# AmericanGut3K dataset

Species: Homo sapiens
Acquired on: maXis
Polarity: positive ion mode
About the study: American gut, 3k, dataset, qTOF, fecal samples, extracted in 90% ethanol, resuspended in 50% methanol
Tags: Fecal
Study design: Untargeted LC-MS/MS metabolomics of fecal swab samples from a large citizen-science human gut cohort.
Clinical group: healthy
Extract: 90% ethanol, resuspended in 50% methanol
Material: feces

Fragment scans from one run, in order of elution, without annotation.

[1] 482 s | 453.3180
165.0747|0.029 310.2373|0.028 311.2971|0.040
346.7714|0.028 453.3196|1.000

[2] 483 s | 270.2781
79.0527|0.066 99.1153|0.063 113.1311|0.076
172.0882|0.095 253.1037|0.079 270.2811|1.000

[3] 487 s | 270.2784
252.2703|0.027 270.2755|1.000

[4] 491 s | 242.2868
85.1016|1.000 99.1139|0.241

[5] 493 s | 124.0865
82.9355|0.055 83.0552|0.052 124.0842|1.000

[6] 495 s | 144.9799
121.9640|1.000 131.9598|0.394 132.9560|0.015
144.9801|0.400

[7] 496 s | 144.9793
103.9550|0.015 121.9645|1.000 123.9624|0.033
131.9600|0.413 132.9616|0.015 133.9659|0.020
144.9801|0.405

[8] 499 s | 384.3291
102.0880|0.070 127.0019|0.077 132.0435|0.062
137.1302|0.070 142.1303|0.089 249.2565|0.058
256.2690|0.072 268.2753|0.079 282.2794|0.070
299.2697|0.053 302.7962|0.058 323.1730|0.067
341.1946|0.096 384.3286|1.000

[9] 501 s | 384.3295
83.0457|0.087 127.0281|0.071 135.1165|0.046
171.1416|0.084 199.0170|0.048 203.1319|0.069
224.2093|0.061 247.2397|0.059 267.2664|0.051
329.0485|0.046 338.3468|0.242 384.3322|1.000

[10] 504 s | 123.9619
83.0589|0.197 105.9540|0.150 123.9637|1.000

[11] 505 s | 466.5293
97.0967|0.052 101.0949|0.043 120.0698|0.043
123.1141|0.040 180.0365|0.043 180.0915|0.045
215.1765|0.042 238.8868|0.048 251.0927|0.037
271.1183|0.053 281.0484|0.038 283.1780|0.037
463.2758|0.033 466.5351|1.000

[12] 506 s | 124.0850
82.9393|0.043 84.0528|0.031 121.9648|0.028
124.0852|1.000

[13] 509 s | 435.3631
98.9821|1.000 116.9944|0.082 167.0690|0.090
169.0941|0.050 212.1667|0.048 213.0072|0.069
213.1372|0.053 227.1799|0.082 391.1307|0.042
416.2240|0.042 417.3103|0.061 432.8327|0.056
433.1861|0.048

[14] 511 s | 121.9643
80.9393|0.056 100.9484|0.081 108.9419|0.110
121.9646|1.000

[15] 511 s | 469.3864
94.0731|0.048 126.1254|0.053 162.9048|0.075
171.0097|0.041 172.1022|0.039 281.8662|0.038
463.1169|0.057 466.2771|0.067 466.4114|0.061
466.5331|0.603 467.3386|0.079 467.5375|0.647
467.7357|0.045 469.3872|1.000

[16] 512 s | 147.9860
82.9362|0.017 105.9510|0.020 123.9245|0.013
123.9626|1.000 124.0124|0.011 132.9628|0.014
133.9582|0.414 134.9599|0.013

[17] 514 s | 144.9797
103.9540|0.012 121.9645|1.000 123.9604|0.019
131.9598|0.430 132.9619|0.015 133.9591|0.014
144.9811|0.286

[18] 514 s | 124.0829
83.0609|0.083 119.9732|0.047 124.0843|1.000

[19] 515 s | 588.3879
86.0408|0.068 101.0688|0.073 113.0567|0.076
123.9954|0.078 175.1300|0.070 215.1020|0.073
227.2045|0.164 231.2014|0.083 233.1765|0.128
372.2395|0.070 502.2909|0.086 549.4883|0.096
585.9113|0.122 588.3835|1.000

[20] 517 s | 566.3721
117.0872|0.117 227.2017|0.433 264.2736|0.107
282.2800|0.573 283.2434|0.110 310.3087|0.397
311.3075|0.140 312.2983|0.147 327.3381|0.100
381.2620|0.107 488.6738|0.123 563.4120|0.153
564.3884|0.190 566.3731|1.000

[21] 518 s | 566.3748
81.0678|0.124 123.0779|0.124 181.9439|0.131
202.1797|0.121 263.2447|0.152 266.2827|0.117
282.2778|0.441 283.2806|0.117 293.2013|0.121
300.3200|0.117 310.3096|0.662 311.3151|0.131
563.3799|0.214 566.3699|1.000

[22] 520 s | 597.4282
87.0425|0.073 115.1108|0.090 174.1566|0.054
175.1286|0.047 214.1577|0.050 231.1939|0.092
233.1763|0.090 243.1767|0.080 310.3135|0.088
311.3102|0.084 339.3285|0.048 369.2666|0.050
595.4146|0.050 597.4351|1.000

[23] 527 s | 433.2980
98.9819|1.000 117.0891|0.075 150.0212|0.070
159.0789|0.070 164.9855|0.145 179.0000|0.218
179.9849|0.075 181.9840|0.073 194.9950|0.391
197.0073|0.098 230.9949|0.073 263.0778|0.070
431.3498|0.223 433.2959|0.730

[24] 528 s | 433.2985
98.9818|0.898 149.0232|0.116 164.9828|0.164
167.0667|0.149 168.0786|0.113 179.0022|0.197
180.9784|0.221 194.9916|0.170 198.9932|0.146
209.1170|0.128 213.0097|0.131 230.0024|0.122
431.3441|0.137 433.2976|1.000

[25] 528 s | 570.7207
87.0420|0.200 117.0893|0.417 174.0380|0.138
186.1297|0.133 215.1418|0.129 255.1484|0.121
273.1770|0.146 284.2817|0.171 302.2941|0.117
553.4316|0.117 555.3937|0.113 565.1738|0.113
568.5681|0.167 570.7209|1.000

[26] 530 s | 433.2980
98.9816|1.000 99.1155|0.084 143.0803|0.060
165.0516|0.071 179.0024|0.211 179.0704|0.073
194.9950|0.069 199.0103|0.058 203.1054|0.129
207.1138|0.091 267.0853|0.058 281.1022|0.087
431.3474|0.178 433.3009|0.227

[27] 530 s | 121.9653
109.9441|0.037 121.9648|1.000

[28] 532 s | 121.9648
121.0998|0.033 121.9026|0.021 121.9642|1.000
122.0936|0.029

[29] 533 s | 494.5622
98.9824|0.212 117.0911|0.067 157.1262|0.079
163.9015|0.056 187.0394|0.052 190.8958|0.075
242.2850|0.058 284.8111|0.052 339.2914|0.050
374.0039|0.052 396.1867|0.063 490.1120|0.054
491.2770|0.079 494.5666|1.000

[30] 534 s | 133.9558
117.0853|0.049 121.9553|0.056 122.9682|0.044
123.9628|1.000 133.9589|0.504
